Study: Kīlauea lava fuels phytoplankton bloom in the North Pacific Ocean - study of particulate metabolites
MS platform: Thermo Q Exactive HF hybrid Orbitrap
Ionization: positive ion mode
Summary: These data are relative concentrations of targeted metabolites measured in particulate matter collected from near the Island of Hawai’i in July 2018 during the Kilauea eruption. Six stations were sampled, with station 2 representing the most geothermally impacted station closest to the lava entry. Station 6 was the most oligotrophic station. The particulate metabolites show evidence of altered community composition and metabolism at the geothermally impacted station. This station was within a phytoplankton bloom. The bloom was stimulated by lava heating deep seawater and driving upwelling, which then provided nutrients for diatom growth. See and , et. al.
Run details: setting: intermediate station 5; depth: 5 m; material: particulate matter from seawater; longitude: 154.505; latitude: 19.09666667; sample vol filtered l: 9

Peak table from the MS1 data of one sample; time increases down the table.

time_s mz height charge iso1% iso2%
435 184.170 8.1e4 - - -
435 199.133 4.3e4 - - -
435 111.021 5.5e5 - - -
435 209.060 4.1e4 - - -
435 198.017 3.6e4 - - -
436 197.020 5.0e4 - - -
436 304.690 3.7e4 - - -
437 102.092 7.6e4 - - -
437 111.522 6.9e4 - - -
437 287.141 4.7e4 - - -
437 101.769 3.3e4 - - -
438 106.029 7.0e4 - - -
438 183.988 4.9e4 - - -
439 95.050 2.9e5 - - -
439 115.059 3.8e4 - - -
440 111.021 5.4e5 - - -
440 183.034 6.3e4 - - -
440 180.575 3.9e4 - - -
440 124.041 2.8e5 - - -
440 197.020 4.9e4 - - -
441 300.106 5.0e4 - - -
441 156.991 2.3e5 - - -
441 342.264 2.2e5 1 20 -
441 102.026 5.3e4 - - -
441 276.933 3.4e4 - - -
441 222.604 5.3e4 - - -
442 141.984 5.3e4 - - -
442 183.988 5.1e4 - - -
442 191.107 5.4e4 - - -
442 356.280 3.9e4 - - -
442 223.064 3.8e4 - - -
443 124.041 2.8e5 - - -
443 222.605 6.1e4 - - -
443 95.050 3.6e5 - - -
443 156.991 2.0e5 - - -
443 167.548 8.9e4 - - -
443 180.574 4.1e4 - - -
443 173.959 3.3e4 - - -
444 111.021 5.0e5 - - -
444 209.077 8.9e4 - - -
444 176.554 4.1e4 - - -
444 167.982 3.4e4 - - -
444 216.196 1.2e5 - - -
444 188.563 2.8e5 - - -
445 198.185 4.9e4 - - -
445 181.048 1.2e5 - - -
445 209.077 9.7e4 - - -
445 131.035 3.3e4 - - -
446 167.143 4.4e4 - - -
446 111.021 4.7e5 - - -
446 141.983 5.2e4 - - -
446 185.154 4.9e4 - - -
447 111.522 6.3e4 - - -
447 180.575 4.0e4 - - -
447 166.064 3.1e5 - - -
447 197.020 3.6e4 - - -
447 143.004 3.6e4 - - -
448 111.021 5.4e5 - - -
448 260.113 1.5e5 - - -
448 180.574 4.2e4 - - -
448 199.566 7.7e4 - - -
449 124.041 3.0e5 - - -
449 197.020 4.6e4 - - -
450 247.246 3.6e5 - - -
450 220.079 1.1e5 - - -
450 90.507 3.4e4 - - -
450 150.027 3.3e4 - - -
450 199.029 4.5e5 - - -
450 295.150 7.3e4 - - -
451 200.586 3.8e4 - - -
451 111.522 4.6e4 - - -
452 94.546 3.7e5 - - -
452 222.606 5.1e4 - - -
452 197.020 4.8e4 - - -
452 95.044 5.1e5 - - -
452 286.157 6.7e4 - - -
452 183.036 3.4e4 - - -
453 180.575 3.8e4 - - -
453 188.563 2.5e5 - - -
453 199.169 3.5e4 - - -
454 197.020 4.3e4 - - -
454 111.522 4.6e4 - - -
454 124.041 2.7e5 - - -
454 330.180 3.8e4 - - -
454 103.034 3.5e4 - - -
455 111.021 5.1e5 - - -
455 95.050 2.9e5 - - -
455 180.574 3.6e4 - - -
455 188.563 2.3e5 - - -
455 156.991 2.2e5 - - -
455 183.988 5.0e4 - - -
455 141.983 4.9e4 - - -
455 329.174 4.1e4 - - -
455 111.521 4.0e4 - - -
456 202.217 8.2e4 - - -
456 484.269 2.1e5 1 35 -
456 197.020 4.7e4 - - -
457 126.005 7.7e4 - - -
457 104.071 7.2e4 - - -
457 102.042 5.8e4 - - -
457 95.546 5.7e4 - - -
458 94.547 2.4e5 - - -
458 295.141 4.6e4 - - -
458 102.092 7.3e4 - - -
458 99.014 3.9e4 - - -
459 111.021 5.3e5 - - -
459 94.544 6.9e4 - - -
459 156.991 2.1e5 - - -
459 214.180 6.2e4 - - -
459 102.026 5.4e4 - - -
459 183.988 4.3e4 - - -
460 180.574 4.6e4 - - -
460 198.185 6.9e4 - - -
460 310.862 3.8e4 - - -
460 111.021 5.2e5 - - -
460 156.991 2.0e5 - - -
461 95.050 2.9e5 - - -
461 197.020 4.6e4 - - -
461 141.983 5.2e4 - - -
461 111.522 5.0e4 - - -
461 151.005 3.5e4 - - -
462 180.574 3.7e4 - - -
462 489.242 3.4e4 - - -
462 152.995 2.9e5 - - -
462 165.068 2.6e5 - - -
462 146.519 3.5e4 - - -
463 156.991 2.0e5 - - -
463 102.026 6.4e4 - - -
463 115.059 3.6e4 - - -
464 102.042 7.1e4 - - -
464 122.558 3.4e4 - - -
464 156.991 2.1e5 - - -
464 197.020 4.1e4 - - -
465 102.092 7.0e4 - - -
465 111.021 5.0e5 - - -
465 380.095 7.4e4 - - -
465 222.605 6.5e4 - - -
465 372.063 6.2e4 - - -
465 200.991 3.9e4 - - -
465 208.575 6.7e5 2 17 -
465 180.073 4.2e5 2 14 -
465 196.048 3.2e5 2 16 -
465 319.054 2.5e5 1 15 -
465 167.548 1.2e5 2 20 -
465 274.090 7.7e4 - - -
465 354.089 4.9e4 - - -
465 209.573 4.8e4 - - -
466 370.066 1.6e5 - - -
466 189.060 1.1e5 - - -
466 262.049 8.7e4 - - -
466 218.157 5.1e4 - - -
466 317.091 5.1e4 - - -
466 104.532 8.0e4 - - -
466 180.544 3.7e4 - - -
466 163.001 3.3e4 - - -
466 181.072 5.8e4 - - -
466 200.586 4.2e4 - - -
467 111.522 5.0e4 - - -
467 189.065 3.3e4 - - -
467 111.021 4.8e5 - - -
467 124.041 2.6e5 - - -
467 198.017 3.6e4 - - -
468 167.548 8.5e4 - - -
468 102.042 6.0e4 - - -
468 111.522 5.3e4 - - -
469 102.092 6.9e4 - - -
469 357.168 5.7e4 - - -
469 276.015 5.2e4 - - -
469 197.020 4.9e4 - - -
469 222.608 3.3e4 - - -
469 309.131 8.1e4 - - -
470 304.175 3.7e4 - - -
470 332.279 3.3e4 - - -
470 124.041 2.3e5 - - -
470 156.991 2.2e5 - - -
470 200.991 5.4e4 - - -
470 290.269 5.2e4 - - -
470 111.021 4.9e5 - - -
470 111.092 2.1e5 - - -
471 95.050 3.0e5 1 8 -
471 169.009 6.6e4 - - -
471 171.006 2.1e5 - - -
472 156.991 1.9e5 - - -
472 267.917 4.5e4 - - -
473 111.021 4.9e5 - - -
473 167.548 8.6e4 - - -
473 101.769 3.6e4 - - -
474 262.238 9.1e4 - - -
474 298.977 4.7e4 - - -
474 183.988 4.4e4 - - -
474 265.104 7.0e4 - - -
474 197.020 4.7e4 - - -
475 120.024 6.0e4 - - -
475 340.003 3.3e4 - - -
475 102.301 3.3e4 - - -
475 244.227 7.6e4 - - -
475 115.557 4.6e4 - - -
475 180.574 4.0e4 - - -
475 255.159 8.7e5 1 16 -
475 156.991 2.0e5 - - -
